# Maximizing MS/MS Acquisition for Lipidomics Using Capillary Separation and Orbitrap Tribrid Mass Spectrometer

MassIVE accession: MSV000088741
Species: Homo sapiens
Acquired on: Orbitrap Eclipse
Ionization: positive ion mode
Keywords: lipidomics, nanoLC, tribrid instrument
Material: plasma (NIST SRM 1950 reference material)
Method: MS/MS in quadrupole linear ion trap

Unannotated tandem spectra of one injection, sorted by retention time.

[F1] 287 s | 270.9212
54.9280 14
56.9510 21
58.0121 19
70.9840 10
83.9730 14
88.0730 70
99.0601 32
100.0090 20
101.0251 14
105.0591 17
123.0211 20
130.0810 39
134.9630 13
140.9970 11
142.1191 100
146.9471 13
162.9621 10
165.0391 21
171.1911 14
183.1410 12
220.8760 19
253.0521 15

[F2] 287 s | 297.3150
57.0750 15
68.9900 11
70.9660 9
72.9680 19
75.0800 6
83.0611 4
90.9700 24
92.9200 3
97.0860 11
107.0951 2
111.1340 3
121.1041 3
125.0890 4
139.0910 3
225.0130 33
225.9930 11
227.0070 100
227.9090 6
228.9890 17
251.2950 3
280.9630 4
282.9951 12

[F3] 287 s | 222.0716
57.0040 3
72.9670 22
73.9840 3
75.0310 10
89.0490 3
91.0420 21
92.0350 6
92.9820 10
97.0811 2
100.0740 6
134.9100 2
148.9900 100
165.8941 2
177.0680 6
179.0080 3
195.0840 3
205.0370 23
209.0891 7

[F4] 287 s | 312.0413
56.9710 8
73.0541 13
74.0070 9
80.9861 6
86.0290 7
87.8900 12
90.9491 32
91.9991 7
142.1411 15
163.9420 11
202.1030 14
217.9970 6
221.0060 26
222.1270 80
223.1960 5
225.0120 34
226.0780 43
238.8920 16
239.2700 27
240.0230 100
291.9231 13
295.2201 5

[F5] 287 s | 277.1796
57.9640 100
81.0050 54
95.0020 23
99.0161 35
122.9600 70
142.1380 49
144.8441 35
158.0680 30
159.9790 25
161.0571 26
163.9191 53
171.0560 47
172.8071 33
177.0210 23
201.8590 57
206.0930 40
215.0181 39
216.2480 59
235.9341 24
236.2520 69
254.7551 24
260.2861 26

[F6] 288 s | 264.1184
56.9220 3
102.0680 19
104.0531 3
115.0030 4
123.0520 16
143.8870 7
144.9620 4
149.9751 5
161.8091 3
173.9620 4
201.9530 13
204.0890 40
205.9700 5
210.9641 3
218.0391 7
219.9920 7
221.0610 3
222.0681 100
245.9300 5
246.2720 7
246.8761 10
247.1850 5

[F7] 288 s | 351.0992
56.9520 73
58.9311 39
80.9010 100
90.9820 94
98.9761 84
100.0610 61
111.0611 41
123.1300 31
143.0990 40
144.9921 38
158.8360 63
164.1780 25
165.0550 29
192.9871 26
215.2430 43
229.8871 68
243.9761 27
250.8750 28
259.1461 39
285.1100 38
335.0101 47
335.3650 38

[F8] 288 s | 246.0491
55.0231 14
69.0710 45
72.9840 12
83.0510 11
84.0650 19
97.0661 14
99.0170 21
101.0860 25
102.0970 38
109.0390 14
115.0190 100
144.9201 24
146.1750 12
162.0350 27
163.9910 85
189.1471 16
201.9550 16
204.0181 68
205.0280 68
218.1331 10
222.0000 20
223.0071 44

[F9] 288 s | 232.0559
54.9611 10
91.0240 5
94.9790 5
99.0051 6
100.0410 3
105.0401 4
148.0360 12
150.0400 18
160.0520 4
166.0001 7
174.1320 10
175.9660 13
186.1100 9
190.9990 4
193.9571 10
201.8790 4
204.0941 100
206.0540 26
208.9650 6
211.8570 6
221.9980 10
230.1220 10

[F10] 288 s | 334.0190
84.8931 6
86.1030 2
131.0550 3
147.0020 3
149.0901 4
153.1490 3
163.9660 17
179.1120 3
180.9210 3
193.1020 3
204.0030 4
210.9271 100
214.0400 2
228.1840 2
228.9030 13
237.1970 2
244.1621 2
289.9820 3

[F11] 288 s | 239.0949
59.9120 9
72.9041 36
81.0340 11
86.0980 58
89.9700 9
91.0490 46
95.0421 9
98.9590 29
102.9420 11
113.9201 18
116.9631 29
121.0090 10
125.0640 28
126.1121 16
134.9460 16
147.0291 10
156.0130 15
158.0521 26
184.1020 32
198.8770 13
216.8810 10
222.1140 100

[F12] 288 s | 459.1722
72.9960 19
91.0141 20
123.0161 18
148.9950 59
149.9891 28
167.0020 73
168.0260 23
216.0930 78
221.0741 53
222.0660 30
224.9540 59
226.0000 78
227.1630 15
239.0650 71
240.1440 72
246.1700 100
281.9221 18
296.1801 23
298.9580 21
300.0361 51
360.2120 20
370.0080 22

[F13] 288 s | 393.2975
57.0171 38
71.0570 39
86.0351 30
87.9751 58
101.9681 77
112.9780 31
123.0260 100
143.1171 37
145.0131 31
193.2380 31
202.1771 67
245.1690 42
253.0201 46
257.7751 33
264.8230 41
287.2771 51
302.0050 39
322.0291 57
336.9080 34
353.0370 47
377.0670 82
390.3791 38

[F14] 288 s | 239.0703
54.9300 4
56.9490 15
68.9850 9
72.9850 40
81.0550 7
82.9591 4
84.9631 10
89.0680 25
91.0551 67
94.8850 4
105.1061 21
107.0310 6
109.0340 6
111.1191 6
123.0491 12
133.0721 6
148.9910 7
151.0770 4
163.0521 6
165.0470 7
183.1380 4
221.0491 100

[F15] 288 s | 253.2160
57.0320 69
58.9960 20
68.9590 31
81.0860 28
85.0140 42
89.0880 18
94.9580 41
96.9150 19
98.9930 100
106.9120 15
109.0960 18
119.0230 15
123.1030 27
141.0721 82
146.9481 16
160.9980 15
179.1510 31
197.1021 100
206.8901 15
225.1641 25
230.2111 22
235.1870 15

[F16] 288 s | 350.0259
57.9550 26
81.0150 38
91.0571 18
99.0840 37
117.0090 20
123.0260 32
140.0120 21
142.9910 65
145.0280 39
147.0070 31
147.9270 23
159.1240 23
164.1700 67
184.1830 24
202.0910 100
216.1490 65
227.0440 45
229.2201 27
241.8580 41
250.0890 57
259.8840 23
284.0751 22

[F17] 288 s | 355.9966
56.9020 5
73.0080 44
74.0520 18
91.0730 57
92.0111 13
123.1070 7
129.0261 4
143.0610 7
200.1501 4
214.9171 20
215.2220 4
219.9970 5
232.7950 24
233.1760 7
241.9451 7
265.9630 4
270.0710 11
284.8830 47
286.0041 100
287.8360 5
327.1260 4
337.9420 5

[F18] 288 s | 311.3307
56.9851 9
69.0070 5
71.0651 5
73.0460 26
90.9870 18
97.0570 3
111.0070 3
221.0950 97
223.1410 2
225.0500 46
226.9780 7
239.0771 100
293.2230 3

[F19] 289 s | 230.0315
69.0671 13
70.0781 12
85.0300 13
86.1130 18
88.0240 12
94.9610 10
100.0301 52
101.0651 39
106.9280 23
109.0900 25
115.0991 21
124.8711 44
148.0341 37
159.8790 14
174.0370 20
184.0350 22
185.9900 37
202.0630 100
203.9301 17
209.9291 10
212.0880 77
220.0220 13

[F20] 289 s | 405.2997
57.0340 37
71.0040 47
72.9791 29
90.0401 22
91.0570 31
148.9910 58
222.9430 29
224.0660 42
225.0230 44
226.0490 97
226.9751 88
228.1120 73
229.0710 47
239.1161 21
240.0331 69
240.8680 28
241.2221 57
242.1440 40
296.0861 65
298.0650 100
301.1760 23
302.0020 42

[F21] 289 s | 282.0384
56.9210 89
59.0000 37
72.9821 100
73.9990 34
88.9860 35
90.9440 39
92.1300 32
97.0681 47
112.0840 38
124.0340 42
134.0531 50
141.9281 46
150.0641 37
177.0360 30
179.9710 32
191.1100 33
229.1511 31
258.8911 52
264.1380 37
266.0630 68
267.7480 57
268.0880 95

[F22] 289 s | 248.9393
54.9190 27
57.0390 33
81.0320 65
84.0841 53
86.9740 23
90.8981 20
98.9851 65
101.0520 53
102.0160 46
115.1540 31
123.1651 40
145.0730 53
158.9611 31
193.9371 36
202.1030 100
203.7731 46
204.1261 51
206.0581 32
221.9621 20
224.9800 53
227.0651 32
232.0020 80

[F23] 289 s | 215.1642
55.0161 45
57.0160 30
68.9380 30
72.9651 17
81.0720 28
84.9140 85
88.9600 24
95.1020 17
99.0601 21
100.1150 68
102.0820 24
103.0050 17
105.0280 17
109.0990 25
123.0960 24
128.1351 26
145.1890 30
158.9021 100
177.0630 19
179.9950 44
186.9920 28
204.9801 28

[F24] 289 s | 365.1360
81.0140 50
90.9680 57
101.0980 45
102.0530 35
123.1210 99
149.0551 82
184.8831 50
192.9960 100
207.2300 40
214.9381 41
222.7781 44
235.0420 37
243.1871 49
265.0150 70
266.8200 35
269.0910 43
296.9380 63
302.2620 55
306.8351 35
328.9640 45
346.3430 50
347.2281 48

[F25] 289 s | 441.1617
80.9990 17
84.0130 12
98.9980 13
102.0600 69
103.0990 7
123.0080 56
124.0830 9
166.0970 9
184.0810 26
185.1540 7
202.1030 33
216.1110 74
217.0800 11
234.1140 15
283.9690 7
285.1100 24
290.9971 7
291.6831 16
301.1870 7
334.6820 53
335.2670 100
392.2680 24

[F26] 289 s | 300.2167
56.9381 28
57.9300 90
83.0260 32
85.0050 41
86.0850 75
87.0111 79
91.0990 52
102.0650 34
124.0190 29
133.1700 35
140.0290 29
143.1410 47
147.0910 29
158.9080 35
171.0220 29
201.0340 30
201.9641 37
216.0070 37
232.9150 64
241.9520 96
283.0861 100
285.0770 28

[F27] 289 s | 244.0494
54.9461 54
56.9260 9
62.0021 4
73.0320 19
81.0311 7
83.0741 74
84.9700 100
87.0770 6
102.0950 30
103.0090 26
103.9771 4
123.0740 7
124.0580 8
144.1030 13
158.0111 5
160.0011 17
161.8741 4
164.1301 48
194.1180 6
202.0580 8
216.0950 5
226.0030 30

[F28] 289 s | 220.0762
76.9050 4
95.0281 19
96.0711 15
105.0640 4
106.0910 3
141.0040 5
142.0530 7
162.1181 2
202.0090 100

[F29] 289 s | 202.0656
43.9180 7
54.9670 3
57.0080 6
58.0120 6
62.0010 36
72.9950 3
81.0230 3
84.1021 19
85.0210 9
98.9990 18
101.0201 7
102.1330 100
114.0601 8
115.1050 9
123.1140 8
145.0390 41
146.0860 5
172.1230 4
184.1270 4

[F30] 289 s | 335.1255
57.0311 12
85.0090 22
90.9771 27
122.9100 17
149.0631 16
150.0110 14
163.9020 27
167.9800 10
194.8250 13
211.0030 15
213.0050 100
216.1810 13
230.8201 66
244.0190 27
276.0131 12
279.8610 12
286.2491 13
291.0260 12
299.9800 33
307.7970 11
312.8890 15
318.0231 26

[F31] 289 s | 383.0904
86.0490 3
90.9400 3
126.0140 21
157.8570 2
159.9510 3
215.9500 19
233.8850 6
241.9110 100
247.0681 4
259.7450 7
260.1270 10
264.8790 2
314.8040 6
327.0670 4

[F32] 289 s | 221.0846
54.9920 5
56.9421 4
58.9390 3
73.0351 28
74.9891 14
80.9730 3
89.0330 4
90.9600 27
92.0380 4
93.0311 14
97.0631 3
100.0630 13
135.1290 3
139.1360 3
148.9790 100
167.0350 3
167.9871 6
176.9581 7
178.9680 6
204.0491 4
205.0591 58
208.9650 12

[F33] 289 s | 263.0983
57.0220 27
57.9040 17
71.1000 18
91.1080 17
99.0620 19
109.0491 22
123.1310 28
123.9720 16
139.9310 15
160.9451 15
161.8111 24
162.9701 48
175.0370 18
177.0950 16
189.1430 17
190.7920 17
202.1550 15
203.1210 17
204.0870 100
206.9890 89
239.9431 16
243.0800 40

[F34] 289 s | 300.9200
54.9110 26
56.9690 20
58.0150 27
81.0290 40
83.9850 19
87.0120 29
99.1330 28
102.0660 69
113.0910 22
123.1530 61
124.1421 24
142.9920 38
159.0140 45
170.9540 25
202.1470 55
216.1220 100
217.1341 30
232.8750 43
241.9590 64
250.7260 26
254.9400 27
283.0031 47

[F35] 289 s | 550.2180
149.0860 29
167.0290 22
167.8710 23
220.9670 56
222.1970 61
223.0690 47
223.9731 49
225.0331 40
226.0210 34
239.1650 93
240.0531 67
241.1220 100
241.9761 44
296.0230 28
296.9660 22
298.1371 27
299.9481 52
300.8150 22
302.0080 29
370.0440 30
371.2031 24
371.9880 29

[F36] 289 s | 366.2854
57.0130 100
58.8940 33
100.9890 51
101.9480 11
115.0861 9
117.0410 11
157.0590 25
184.2331 6
185.8630 7
187.1670 7
204.0491 8
222.0061 9
225.1160 7
241.9330 8
243.1491 10
256.0320 13
258.1660 8
264.9660 6
291.9650 13
337.9450 11
348.0810 8
349.3990 14

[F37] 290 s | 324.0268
58.9710 41
81.0370 46
84.1020 14
85.0421 19
87.0560 32
97.0771 10
101.0610 26
102.1280 42
114.9590 34
122.9640 11
140.0310 10
141.9530 13
145.0091 44
161.0290 11
164.0231 100
183.1000 48
201.0060 25
202.0951 67
251.7451 9
259.8391 10
294.1280 22
300.8571 12

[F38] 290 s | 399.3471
57.0420 25
57.9960 13
71.0710 29
83.0220 6
86.1001 11
98.8900 5
101.0560 15
111.0030 18
128.9830 13
130.1740 5
141.1150 8
142.9481 11
183.1000 5
199.0430 22
200.0770 14
215.0631 27
221.2310 9
240.9111 20
244.1580 9
258.9490 100
299.3430 8
335.7280 7

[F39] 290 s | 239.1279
56.9850 17
68.9660 5
73.0130 30
80.9511 5
89.1020 32
90.9641 82
95.0810 5
97.0941 7
105.0381 26
109.0601 10
120.9700 6
123.0201 13
149.0660 11
155.0550 5
160.9940 6
162.8700 9
166.9431 7
168.9000 7
179.0460 6
211.1060 6
221.0860 100
224.9121 6

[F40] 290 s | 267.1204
54.9150 7
56.9180 21
69.0770 6
80.9801 7
84.8760 100
95.0761 7
97.1161 9
98.9870 21
102.9290 12
109.0831 11
111.1101 9
121.1380 9
122.9361 10
137.0271 7
203.2571 6
209.0161 6
220.9411 6
225.1520 7
225.9990 33
243.1880 8
243.9480 86
249.2701 11

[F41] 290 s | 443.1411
57.0380 6
71.0031 12
81.0460 3
139.0421 18
149.0490 5
149.9750 3
167.0290 5
185.0670 30
202.7680 5
203.1301 100
221.1260 5
222.1900 6
239.1240 5
240.0100 8
315.2561 3
355.9270 2

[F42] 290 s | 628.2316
90.9501 18
221.0010 25
222.1251 21
222.9360 37
224.0461 51
224.9560 100
226.2510 21
226.8050 27
227.1180 25
228.0441 25
238.8210 18
240.0150 38
241.0990 52
242.0290 22
299.1450 16
299.6900 33
355.0770 34
371.0800 29
372.2580 18
430.8430 17
444.2900 24
598.1530 18

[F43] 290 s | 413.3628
56.9350 39
71.0550 56
82.9920 23
85.0500 52
102.0130 43
110.9600 44
123.1330 38
140.9081 29
162.0301 19
165.0871 38
170.9281 17
188.8970 66
202.1690 41
209.1861 18
222.2830 17
252.9900 16
282.9370 22
300.7770 19
301.1271 100
313.2770 33
341.1161 18
363.7591 43

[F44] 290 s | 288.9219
90.9230 100
98.9880 6
148.1301 18
166.0720 9
220.9090 17
229.1310 3

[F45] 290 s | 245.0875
56.9190 3
83.1000 3
84.0441 8
84.9250 5
85.9460 2
99.0250 5
99.9740 5
102.0970 3
125.9491 3
140.0520 3
145.0040 7
160.9590 4
162.9890 5
165.0440 2
166.0140 3
173.9781 3
189.1090 3
202.0770 6
204.0011 100
217.0460 3
222.0771 79
227.1740 4

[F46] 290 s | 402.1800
72.9880 20
91.0110 20
99.0820 81
100.0310 23
149.0251 27
150.0100 13
166.9810 27
168.0261 15
171.0170 22
221.0240 45
222.1371 65
225.0461 86
226.0860 100
227.0380 14
227.9661 18
238.8970 43
240.0341 73
295.0641 30
296.0360 99
299.0320 11
300.0731 40
314.1010 30

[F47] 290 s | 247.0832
54.9390 6
56.9910 2
86.1181 3
88.0871 4
99.0881 2
100.0680 37
115.0130 4
116.0380 2
135.1140 2
162.9790 4
165.0670 2
168.0500 7
175.0170 5
177.1360 4
202.9630 3
203.9840 6
218.9450 6
221.9861 3
224.0250 100
229.1421 5

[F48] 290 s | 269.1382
54.9230 42
56.9920 26
57.9040 9
58.8931 4
70.9720 17
81.0451 7
81.9930 6
83.0331 4
88.0161 7
99.0561 100
100.0090 48
133.8980 4
141.9110 6
146.8250 5
158.0981 25
164.0180 47
192.9360 5
206.9871 4
216.0610 8
217.0261 4
228.0660 5
239.0820 4

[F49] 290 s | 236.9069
57.0120 44
58.9380 75
82.9041 27
84.8920 29
90.8950 100
95.0380 52
97.0641 25
105.1011 27
109.1430 40
111.0021 24
119.0120 25
121.1361 26
135.1531 37
137.1001 27
158.9890 24
168.9050 24
178.9741 26
180.7831 30
182.9961 27
209.0140 30
219.1481 54
220.0950 47

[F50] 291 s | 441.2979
57.9791 4
81.0830 3
84.0320 2
99.0971 100
102.1370 29
140.1070 16
184.0450 10
202.2000 3
285.1471 2
315.0331 4
334.9570 2
341.2790 11
352.0930 33
353.9700 2
423.4910 2

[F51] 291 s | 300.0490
56.9131 35
57.9850 10
62.0040 10
81.0331 42
84.0630 18
85.0640 18
95.1090 11
98.9980 14
102.1120 83
115.0151 18
123.1541 100
143.0630 65
145.0341 9
159.0401 35
176.0680 9
193.1331 42
202.0730 75
216.1481 99
227.0821 15
245.0960 13
250.0940 22
282.0400 37

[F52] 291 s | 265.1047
56.9391 16
59.0681 10
61.9710 16
73.0100 13
81.0230 34
95.0340 13
98.9860 30
102.0490 100
116.8951 10
135.0900 13
145.0140 73
146.1620 15
159.0450 32
165.0600 12
177.0730 25
192.9860 19
201.9610 26
208.9540 11
222.9351 14
223.9470 19
246.1391 13
247.0901 17

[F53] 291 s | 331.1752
54.9701 6
56.9191 9
64.9180 7
73.0351 6
80.9920 8
88.9260 5
90.9840 18
98.9140 100
108.1240 26
116.9830 5
169.0130 7
174.9790 6
176.8770 9
194.8490 8
200.9161 5
228.9140 23
241.9680 5
262.9450 6
270.9460 14
271.2710 5
302.8110 9
313.1730 6

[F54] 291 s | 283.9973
55.9080 2
81.0901 2
83.9391 5
89.1160 18
122.9990 6
142.0880 100
143.0941 82
145.0490 2
163.8910 2
201.8460 3
202.1660 2
260.8000 2
265.9590 2

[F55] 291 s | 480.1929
148.9370 36
151.0500 57
169.1440 42
223.0020 69
224.8710 34
226.1780 65
226.8830 100
227.2521 40
229.0400 55
239.1740 37
241.0621 56
257.0630 39
284.9420 40
297.0461 79
298.1271 48
300.9211 34
301.8690 31
303.0520 54
356.9411 61
371.1620 44
372.0021 51
373.1800 68

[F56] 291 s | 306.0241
55.0751 8
56.9080 15
72.9630 9
81.0570 7
85.0500 13
90.9741 11
99.0040 100
102.0900 10
123.0651 14
142.9090 9
164.0230 60
164.9370 83
176.1410 13
182.9561 66
201.0960 8
202.2030 9
203.1920 7
204.0411 7
206.2210 7
228.1720 9
260.0540 10
270.2791 7

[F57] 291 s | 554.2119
221.9930 48
223.0361 78
224.9901 47
226.7490 16
227.1400 49
227.9520 23
229.1720 19
239.9530 39
241.1370 69
242.0450 20
285.0721 20
297.1160 51
299.0020 28
301.1451 24
301.7491 19
303.0701 16
355.0410 100
357.1920 25
371.1560 40
373.2670 38
447.2480 23
454.1840 21

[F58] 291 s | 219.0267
77.0180 18
95.0751 100
105.0650 17
140.9321 30
158.9780 3
161.1110 3
201.0530 3
201.9990 2
203.0700 3

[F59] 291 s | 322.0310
72.9120 14
91.0531 28
98.9570 21
102.0161 70
119.0991 15
123.0910 44
143.1701 52
158.8651 15
163.9651 100
184.1170 14
193.1540 83
198.7690 19
199.9020 13
202.1320 31
215.1600 15
216.0350 53
244.1071 21
246.1280 19
260.0130 46
263.8790 13
272.0811 27
298.9530 26

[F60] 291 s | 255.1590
54.9210 39
57.0130 100
68.9471 87
71.0750 36
81.0660 44
83.0431 49
85.0170 55
88.0191 28
97.0130 54
98.9670 71
109.1361 33
111.0900 54
114.0510 69
135.0670 31
136.9511 27
142.0271 95
163.0750 24
199.0811 27
212.1011 31
219.2511 24
227.1691 28
237.0990 34
